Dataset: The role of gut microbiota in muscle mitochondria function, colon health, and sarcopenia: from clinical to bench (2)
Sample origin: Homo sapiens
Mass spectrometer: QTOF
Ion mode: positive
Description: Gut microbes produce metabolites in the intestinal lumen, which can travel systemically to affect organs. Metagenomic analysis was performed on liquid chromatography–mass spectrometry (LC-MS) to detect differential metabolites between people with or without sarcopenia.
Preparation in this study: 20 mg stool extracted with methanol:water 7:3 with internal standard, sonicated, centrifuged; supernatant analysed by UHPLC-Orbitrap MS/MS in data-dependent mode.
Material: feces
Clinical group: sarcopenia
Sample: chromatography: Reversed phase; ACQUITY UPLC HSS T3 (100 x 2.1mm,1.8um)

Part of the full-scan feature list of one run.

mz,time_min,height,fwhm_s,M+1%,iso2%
263.140,2.44,4.4e2,10,-,-
141.008,2.44,3.4e2,2,-,-
285.181,2.44,2.7e2,6,-,-
225.074,2.45,1.4e3,3,-,-
97.065,2.45,5.5e2,4,-,-
347.124,2.45,5.1e2,2,-,-
529.151,2.45,5.0e2,7,-,-
289.211,2.45,4.1e2,4,-,-
139.075,2.45,3.8e2,18,-,-
298.166,2.45,3.6e2,2,-,-
369.116,2.45,3.5e2,2,-,-
79.055,2.45,2.9e2,4,-,-
271.081,2.46,1.3e3,5,-,-
293.063,2.46,7.4e2,2,-,-
311.160,2.46,4.6e2,10,-,-
185.165,2.46,3.8e2,2,-,-
487.141,2.46,3.1e2,2,-,-
107.049,2.46,2.4e2,2,-,-
480.170,2.47,6.6e2,10,-,-
351.105,2.47,6.0e2,2,-,-
124.051,2.47,5.5e2,2,-,-
367.223,2.47,3.8e2,2,-,-
268.164,2.47,8.9e2,2,-,-
237.159,2.47,8.6e2,4,-,-
454.190,2.47,6.7e2,4,-,-
475.120,2.47,4.7e2,2,-,-
113.060,2.47,3.8e2,12,-,-
226.118,2.48,6.3e2,3,-,-
431.217,2.48,3.4e2,4,-,-
321.151,2.48,3.0e2,3,-,-
192.138,2.49,1.2e3,4,-,-
109.028,2.49,1.0e3,4,-,-
156.978,2.49,3.1e2,7,-,-
549.300,2.50,1.2e3,2,-,-
201.075,2.50,1.2e3,3,-,-
209.163,2.50,9.5e2,4,-,-
213.160,2.50,6.0e2,2,-,-
417.342,2.50,5.4e2,2,-,-
102.091,2.50,5.3e2,2,-,-
127.039,2.50,4.0e2,5,-,-
